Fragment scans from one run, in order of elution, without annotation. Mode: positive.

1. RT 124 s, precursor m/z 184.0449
159.967 100
97.966 26
141.957 18
142.986 16
113.963 12
179.044 9
142.949 9
142.042 8
160.979 8
174.985 8
133.977 7
169.935 7
164.134 7
170.041 7

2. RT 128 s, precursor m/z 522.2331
522.235 100
223.096 57
209.154 42
138.091 17
121.028 15
121.063 12
227.162 11
367.136 9
224.100 8
385.150 7
191.142 5
507.498 5
210.156 5
519.223 3

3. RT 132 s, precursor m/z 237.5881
203.070 100
230.094 48
127.032 28
175.038 25
186.105 25
204.073 18
187.038 15
187.108 5
147.043 5

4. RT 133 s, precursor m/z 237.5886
203.070 100
230.096 38
127.030 22
186.105 20
175.038 17
204.075 9
187.037 8
126.027 7
129.027 7
219.101 7
147.081 6
190.974 6
195.908 6
203.034 6

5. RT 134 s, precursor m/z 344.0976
134.059 100
135.063 15
116.048 6

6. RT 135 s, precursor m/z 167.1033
84.958 100
143.996 51
125.986 46
167.100 36
162.006 35
124.088 24
102.971 19
126.950 11
152.023 9
111.045 5

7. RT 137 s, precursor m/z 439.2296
439.232 100
299.108 19
317.127 19
209.080 18
341.126 15
414.699 15
437.208 11
196.156 10
340.145 10
409.083 10
123.041 10
172.053 10
230.117 10
293.088 10

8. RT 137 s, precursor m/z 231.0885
229.087 100
231.090 80
175.036 48
187.043 41
227.062 41
176.043 30
218.901 28
191.093 24
195.876 23
137.030 22
199.078 22
145.046 20
172.076 20
213.067 20

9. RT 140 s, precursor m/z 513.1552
513.157 100
510.325 65
263.091 54
511.179 46
330.267 37
232.096 30
511.322 27
207.066 23
511.224 23
264.096 20
214.075 19
229.093 19
222.079 18
348.267 18

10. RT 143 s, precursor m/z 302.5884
105.033 100
224.107 90
298.078 74
279.037 69
237.027 50
280.063 33
177.010 31
219.018 23
98.974 21
201.003 19
127.037 19
85.028 18
145.047 18
170.032 17

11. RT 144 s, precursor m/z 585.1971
585.200 100
365.109 35
224.105 31
167.069 22
105.032 14
426.155 14
242.117 14
225.106 13
279.033 12
405.186 12
347.092 10
207.065 10
141.057 9
303.124 8

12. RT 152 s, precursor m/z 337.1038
337.105 100
312.928 12
213.078 8
165.051 7
241.057 7
305.086 7
227.123 6
263.058 6
294.929 6
300.169 6
319.100 6
123.080 6
216.913 6
195.077 6

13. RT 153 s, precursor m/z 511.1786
511.178 100
425.143 75
508.179 56
242.117 51
260.126 23
188.070 22
509.183 21
223.096 12
426.148 11
281.081 7
200.068 6
243.120 6
210.091 6
339.077 5

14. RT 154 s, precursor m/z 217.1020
134.060 100
121.064 96
217.101 23
135.063 13
179.050 7
122.067 5
132.046 5
103.057 4

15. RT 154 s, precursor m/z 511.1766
425.143 100
511.184 95
260.126 83
508.177 80
242.124 47
249.116 24
188.065 19
245.078 19
509.190 19
229.085 15
187.039 14
85.027 14
161.130 14
135.061 13

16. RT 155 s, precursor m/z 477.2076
183.112 100
165.102 58
477.207 28
345.164 18
137.105 14
115.037 8
133.050 8
209.149 7
184.114 6
97.027 6
166.106 6
145.048 5
85.027 5
127.038 4

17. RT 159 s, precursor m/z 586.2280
586.227 100
380.170 82
218.117 30
207.066 29
175.040 16
381.174 15
200.109 7
208.067 4
147.044 4

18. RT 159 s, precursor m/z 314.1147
149.060 100
150.061 17
294.818 15
278.876 14
201.165 13
272.106 12
301.075 12
242.105 11
304.096 11
171.053 11
236.087 11
260.945 10
277.212 10
110.101 10

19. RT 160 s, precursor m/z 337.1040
337.103 100
177.060 13
203.030 8
187.045 8
319.154 7
198.141 7
316.097 7
209.149 6
228.923 6
245.042 6
313.918 6
95.046 6
314.281 6
121.030 6

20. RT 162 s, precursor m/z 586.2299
586.228 100
207.063 66
380.167 54
218.113 27
381.157 17
261.075 16
362.164 12
294.023 9
265.079 9
446.135 9
174.087 9
308.139 9
502.107 9
301.112 8

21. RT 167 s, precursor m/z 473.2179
473.218 100
207.068 37
427.205 27
413.192 16
307.171 14
147.048 13
161.059 13
440.148 12
367.191 12
432.660 12
187.076 12
247.110 11
293.158 11
165.019 11

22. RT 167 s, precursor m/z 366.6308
207.066 100
175.041 42
147.040 32
133.066 24
177.006 23
271.101 22
277.071 20
245.064 19
351.103 19
302.111 19
312.210 17
337.123 17
119.054 16
241.158 16

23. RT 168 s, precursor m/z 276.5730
207.064 100
175.040 51
222.046 38
203.022 38
256.061 37
265.061 23
147.044 19
161.013 17
143.002 13
221.031 13
208.069 12
179.022 11
252.962 9
245.031 9

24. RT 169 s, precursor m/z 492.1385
207.064 100
409.110 32
175.039 24
369.116 16
208.067 13
147.043 9
440.115 5
351.107 5
492.141 5
247.096 5
410.113 4

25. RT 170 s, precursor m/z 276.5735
207.064 100
256.059 89
222.047 83
175.039 82
234.951 41
161.009 29
208.070 28
124.990 25
231.055 25
158.996 23
185.011 20
265.061 20
203.020 18
221.033 15

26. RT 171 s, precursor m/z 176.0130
157.035 100
147.045 97
125.004 86
134.990 83
143.038 83
158.058 74
114.032 69
160.040 63
145.038 60
157.119 57
164.961 51

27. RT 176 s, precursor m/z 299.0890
299.091 100
175.040 12
170.038 10
242.046 10
119.084 9
220.117 9
240.060 8
270.932 8
230.928 8
195.056 7
201.054 7
226.048 7
141.130 7
163.018 7

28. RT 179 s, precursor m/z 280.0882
280.089 100
85.026 38
177.052 16
272.095 12
216.062 11
272.055 11
262.083 11
254.043 11
278.048 10
158.995 10
129.054 9
161.097 9
206.025 9
230.085 9

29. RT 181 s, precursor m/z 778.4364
778.433 100
235.064 7
405.212 6
563.073 5
260.094 5
416.658 5
458.104 5
192.109 4
248.204 4
761.431 4
662.379 4
306.192 4
331.113 4
450.692 4

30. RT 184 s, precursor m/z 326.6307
274.097 100
193.090 57
234.090 55
297.114 47
208.074 45
265.090 42
285.116 41
252.101 40
95.049 38
228.091 38
256.082 35
230.087 35
251.099 34
237.101 33

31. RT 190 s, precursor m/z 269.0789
269.076 100
97.028 9
247.093 8
251.060 8
125.100 7
192.085 7
212.084 6
263.006 6
221.960 6
249.007 6
98.032 6
110.974 6
198.959 6
112.985 5

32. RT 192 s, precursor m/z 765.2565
701.216 100
702.219 30
439.215 14
483.205 12
719.228 11
457.228 9
501.215 8
703.219 8
421.201 7
537.187 6
465.196 6
720.235 5
581.175 5
493.164 5

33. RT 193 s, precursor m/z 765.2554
701.214 100
702.228 26
483.206 19
719.232 15
421.199 14
439.218 13
465.194 10
599.192 9
581.171 9
501.215 9
493.173 9
511.174 9
395.191 8
762.284 8

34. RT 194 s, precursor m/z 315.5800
165.055 100
304.075 58
149.062 58
207.063 50
295.064 39
175.043 34
313.062 25
137.058 19
109.064 17
105.034 17
280.024 15
147.044 15
281.030 15
298.033 15

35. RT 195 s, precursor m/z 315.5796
149.058 100
165.054 76
304.072 42
175.041 40
295.060 36
313.079 28
137.060 26
207.061 26
267.073 24
158.060 24
186.060 18
281.047 14
265.052 13
147.041 13

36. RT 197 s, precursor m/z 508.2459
508.253 100
130.064 24
289.058 19
281.079 14
296.152 13
235.116 12
207.067 12
451.721 11
86.093 11
166.061 11
267.077 10
306.143 10
138.066 10
159.087 10

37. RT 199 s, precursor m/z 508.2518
508.245 100
159.090 41
86.096 36
289.053 27
229.089 23
281.078 23
451.698 22
487.234 18
307.125 17
391.191 17
410.047 17
505.245 16
200.170 16
283.168 16

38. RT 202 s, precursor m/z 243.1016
243.098 100
105.032 47
189.056 35
203.069 21
224.102 21
201.059 19
213.054 18
211.105 13
131.028 10
129.070 9
185.047 9
146.072 9
182.072 9
167.025 9

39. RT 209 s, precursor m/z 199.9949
199.997 100
176.972 38
158.971 29
131.975 27
188.011 24
157.067 17
177.013 17
158.000 16
198.047 16
184.996 15
167.986 15
176.001 14
177.999 14
148.975 13

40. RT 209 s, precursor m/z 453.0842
203.070 100
245.079 35
175.039 14
187.039 10
204.071 7
246.083 5

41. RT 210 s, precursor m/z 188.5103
177.003 100
176.981 60
147.063 58
175.064 48
149.965 36
159.940 30
170.982 29
168.994 28
119.966 27
134.038 27
167.976 27
186.018 27
186.999 26
117.069 24

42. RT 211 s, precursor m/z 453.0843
203.068 100
245.081 36
288.086 13
204.072 9
289.091 6
175.037 4
187.041 4

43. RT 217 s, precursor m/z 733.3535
692.337 100
376.669 92
714.383 79
733.357 70
715.382 70
664.336 63
693.337 49
354.655 38
355.158 32
518.260 27
665.351 23
716.386 21
207.066 20
360.195 20

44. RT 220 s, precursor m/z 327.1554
327.158 100
297.113 35
184.084 16
279.109 14
245.081 14
246.108 13
159.089 13
203.033 13
241.047 13
217.050 12
255.059 11
314.075 11
321.174 11
129.062 11

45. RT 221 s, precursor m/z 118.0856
118.086 100
95.518 8

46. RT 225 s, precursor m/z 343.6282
259.108 100
229.098 93
289.125 90
263.096 66
98.974 62
134.994 52
238.105 52
116.986 40
232.091 38
157.099 35
169.056 33
215.101 33
216.106 32
188.061 29

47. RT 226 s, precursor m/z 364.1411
302.111 100
229.101 90
259.107 78
280.117 75
293.098 71
98.975 69
250.102 56
289.119 55
241.100 52
272.096 52
263.090 48
271.103 44
201.066 38
332.111 38

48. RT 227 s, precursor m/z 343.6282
259.102 100
300.057 83
258.038 82
316.078 80
163.072 72
288.092 64
190.058 62
121.102 61
229.083 54
280.120 54
98.973 53
263.089 52
256.057 51
229.119 49

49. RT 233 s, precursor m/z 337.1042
337.103 100
294.916 30
180.056 12
276.903 11
291.018 11
312.928 10
84.959 9
285.102 9
335.096 9
274.800 8
308.970 8
192.000 8
143.079 8
145.005 8

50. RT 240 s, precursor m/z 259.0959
259.100 100
229.052 30
227.068 20
244.064 17
198.917 13
234.947 12
161.067 11
189.057 10
188.082 9
234.938 9
190.064 8
243.056 8
215.060 7
200.076 6

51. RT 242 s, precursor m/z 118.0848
118.084 100
107.561 13
115.502 10
96.995 6

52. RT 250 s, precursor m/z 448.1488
396.145 100
426.160 44
396.656 41
279.036 39
426.655 33
201.006 33
276.099 25
219.017 22
351.135 22
261.020 21
369.218 20
247.116 19
342.128 18
437.164 18

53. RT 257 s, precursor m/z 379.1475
347.127 100
177.007 75
158.996 61
316.124 40
307.122 38
325.129 37
133.100 21
116.987 18
285.129 15
308.119 12
329.110 12
98.975 11
161.062 11
303.135 10

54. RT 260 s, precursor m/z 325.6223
291.093 100
273.092 74
285.118 65
251.092 58
229.080 56
191.056 52
292.100 49
189.056 43
239.078 42
222.091 39
246.101 39
282.098 39
207.087 36
216.072 35

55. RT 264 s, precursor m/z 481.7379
481.739 100
472.721 8
466.731 8
458.739 7
395.189 6
474.763 6
264.124 5
339.678 4
456.678 4
283.048 4
474.711 4
475.205 4
298.121 4
231.104 4

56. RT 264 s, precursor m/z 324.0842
324.087 100
309.051 18
277.095 18
322.166 17
255.066 12
224.154 11
263.284 11
145.051 10
265.030 10
134.901 10
199.074 10
247.943 10
244.086 9
239.067 8

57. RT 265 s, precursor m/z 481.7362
481.736 100
472.723 10
473.743 7
474.740 7
467.738 6
304.083 6
466.731 6
411.200 5
248.057 5
189.120 5
338.150 5
467.293 5
475.742 5
320.657 4

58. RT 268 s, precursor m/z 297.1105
297.108 100
141.816 11
222.086 11
283.085 9
83.046 8
267.007 8
290.899 8
294.104 8
199.969 8
231.094 8
268.947 8
245.121 7
250.071 7
196.109 7

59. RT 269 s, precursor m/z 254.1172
105.032 100
254.114 72
106.036 26
212.943 17
234.951 13
198.932 11
225.093 11
239.938 11
146.009 9
89.056 9
93.070 9
237.013 8
95.049 8
151.153 8

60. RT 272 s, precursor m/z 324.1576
105.033 100
324.156 99
297.108 17
241.052 14
281.074 13
209.089 12
268.906 12
248.293 11
106.035 11
309.115 11
282.081 10
298.053 10
145.061 9
251.114 9

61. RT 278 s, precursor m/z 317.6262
283.102 100
252.103 27
229.094 26
238.105 25
295.113 25
220.092 24
239.094 23
243.095 22
234.096 19
213.085 16
235.086 16
164.058 15
216.108 15
265.094 14

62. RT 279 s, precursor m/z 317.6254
283.102 100
238.103 42
252.100 38
243.096 38
229.097 30
274.096 23
295.111 18
234.091 17
216.112 16
265.094 12
233.106 10
306.118 9
97.989 9
217.097 9

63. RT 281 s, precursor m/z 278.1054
166.049 100
278.105 34
113.058 16
121.027 13
167.050 9
274.285 5
233.083 5

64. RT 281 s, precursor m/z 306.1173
134.059 100
259.098 16
281.072 10
215.083 8
252.101 6
304.042 6
121.034 6
252.167 6
198.129 6
233.077 6
228.096 5
206.098 5
235.080 5
162.065 5

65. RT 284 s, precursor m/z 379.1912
159.007 100
379.193 27
95.008 11
161.000 5
160.009 5

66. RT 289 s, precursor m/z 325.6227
282.090 100
294.106 88
294.072 74
271.097 65
302.087 64
297.103 52
241.085 51
111.984 46
145.065 45
164.043 45
238.077 45
162.064 44
223.121 44
273.085 44

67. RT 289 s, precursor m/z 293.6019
282.093 100
273.087 23
175.038 22
252.078 18
283.089 14
242.088 11
291.101 11
194.069 9
237.104 9
112.939 9
110.978 8
123.040 8
177.094 8
163.041 8

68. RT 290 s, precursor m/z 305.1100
282.093 100
294.102 32
134.057 26
242.087 13
283.093 13
182.083 12
268.079 10
185.005 9
207.089 9
221.093 9
143.074 9
223.077 9
247.121 8
284.113 8

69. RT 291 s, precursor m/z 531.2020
499.181 100
493.186 92
490.177 84
486.192 71
499.685 65
477.185 59
501.184 58
161.059 40
486.692 39
483.171 32
477.684 26
490.677 23
427.213 22
511.189 20

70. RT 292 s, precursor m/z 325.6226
282.101 100
294.110 60
321.080 57
293.083 51
105.040 37
189.010 37
238.083 36
222.945 33
241.059 32
119.084 30
271.072 30
261.917 29
183.078 29
196.055 29

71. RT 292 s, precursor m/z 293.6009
282.095 100
212.092 25
269.074 22
187.037 21
254.098 20
215.106 18
197.105 16
229.078 15
183.055 13
216.075 13
229.007 13
242.091 13
268.097 13
133.046 13

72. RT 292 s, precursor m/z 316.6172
282.094 100
294.100 18
149.058 13
273.085 12
242.090 8
237.074 7
268.094 6
186.062 6
237.100 6
251.093 6
291.092 5
208.078 5
264.235 5
107.086 5

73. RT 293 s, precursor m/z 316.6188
149.059 100
282.093 70
229.083 30
273.090 23
286.788 20
282.335 19
194.079 17
205.028 17
252.084 16
288.055 13
296.098 13
258.914 12
283.088 12
97.056 12

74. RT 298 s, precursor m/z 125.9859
84.959 100
102.969 19
104.975 5

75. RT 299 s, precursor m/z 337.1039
337.104 100
310.913 12
276.897 9
294.925 8
135.119 8
308.128 8
290.905 8
294.086 8
296.103 7
317.903 7
222.948 7
260.108 7
132.925 7
197.151 7

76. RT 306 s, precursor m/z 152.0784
150.074 100
120.059 84
138.072 75
134.939 62
133.063 52
89.863 46
128.016 40
123.042 36
108.041 34
149.049 34
134.057 31
147.019 30
126.013 26
131.059 26

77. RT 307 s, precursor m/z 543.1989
283.094 100
284.099 16
281.080 12
507.503 9
498.500 7
283.057 6
285.098 6
510.003 5
498.466 5
519.012 5
507.465 4

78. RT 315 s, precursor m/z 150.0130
150.013 100
122.019 19
128.980 12
147.983 12
136.094 10
128.012 9

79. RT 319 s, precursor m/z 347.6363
191.035 100
336.126 71
259.099 63
310.177 57
293.100 51
125.057 49
157.024 49
326.175 49
201.090 48
325.119 47
329.900 47
315.097 44
120.995 43
160.031 43

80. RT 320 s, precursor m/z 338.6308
337.104 100
116.986 10
216.111 10
140.002 8
98.973 7
243.103 7
137.046 7
281.096 7
316.932 6
139.107 6
226.092 6
282.123 6
158.013 6
187.040 6

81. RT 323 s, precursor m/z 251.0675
251.068 100

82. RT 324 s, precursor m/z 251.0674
251.067 100
196.765 1

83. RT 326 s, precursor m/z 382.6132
371.105 100
266.071 60
275.075 34
380.111 30
229.086 21
257.066 21
303.054 18
362.100 11
372.110 11
285.040 8
321.066 6
175.037 5
230.090 5
304.058 4

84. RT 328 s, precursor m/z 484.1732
256.095 100
251.068 63
229.086 54
252.072 52
253.072 33
379.091 28
370.085 27
269.078 19
213.054 15
230.089 15
456.103 14
365.110 12
257.097 11
270.082 10

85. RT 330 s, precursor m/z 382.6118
371.104 100
266.070 50
380.108 35
257.064 24
275.075 23
362.098 18
229.084 15
303.053 13
372.107 10
285.043 7
175.039 6
211.073 6
248.059 5

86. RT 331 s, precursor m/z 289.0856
275.075 100
266.070 97
257.063 36
229.085 25
251.069 14
211.075 9
285.044 9
187.038 9
175.037 7
276.075 6
161.034 5
287.082 5
213.055 5
179.047 4

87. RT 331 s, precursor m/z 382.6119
371.104 100
266.070 65
380.108 31
275.074 24
257.065 18
303.051 16
229.086 14
362.101 12
372.107 9
175.038 7
285.043 7
248.061 7

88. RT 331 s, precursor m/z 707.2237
476.138 100
251.067 76
371.104 55
266.069 28
269.077 22
477.142 21
479.145 18
257.065 18
275.074 17
380.109 16
229.085 11
362.099 11
252.072 10
372.107 7

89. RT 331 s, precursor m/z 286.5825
275.075 100
266.070 58
257.063 28
229.086 27
273.067 8
211.079 7
285.044 7
257.304 6
235.018 5
183.080 4
248.056 4

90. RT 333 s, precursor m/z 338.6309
337.103 100
158.011 31
176.023 27
134.995 18
265.088 16
98.975 16
234.084 14
203.090 12
256.086 11
249.128 11
163.109 10
140.005 8
196.122 8
243.093 8

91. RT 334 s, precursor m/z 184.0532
170.042 100
161.037 81
182.053 28
184.050 20
97.969 19
152.028 19
142.987 18
159.969 15
179.052 14
152.057 14
174.971 13
141.961 11
173.043 11
113.962 10

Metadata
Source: Citrus sinensis
MS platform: maXis 4G
Preparation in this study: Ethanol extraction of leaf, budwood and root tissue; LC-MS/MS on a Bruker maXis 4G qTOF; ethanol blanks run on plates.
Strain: Hamlin scion
Material: Roots
Extract: ethanol
Genotype: rootstock Swingle
Health: Survivor
Setting: orchard grove
Disease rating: 1.5
Data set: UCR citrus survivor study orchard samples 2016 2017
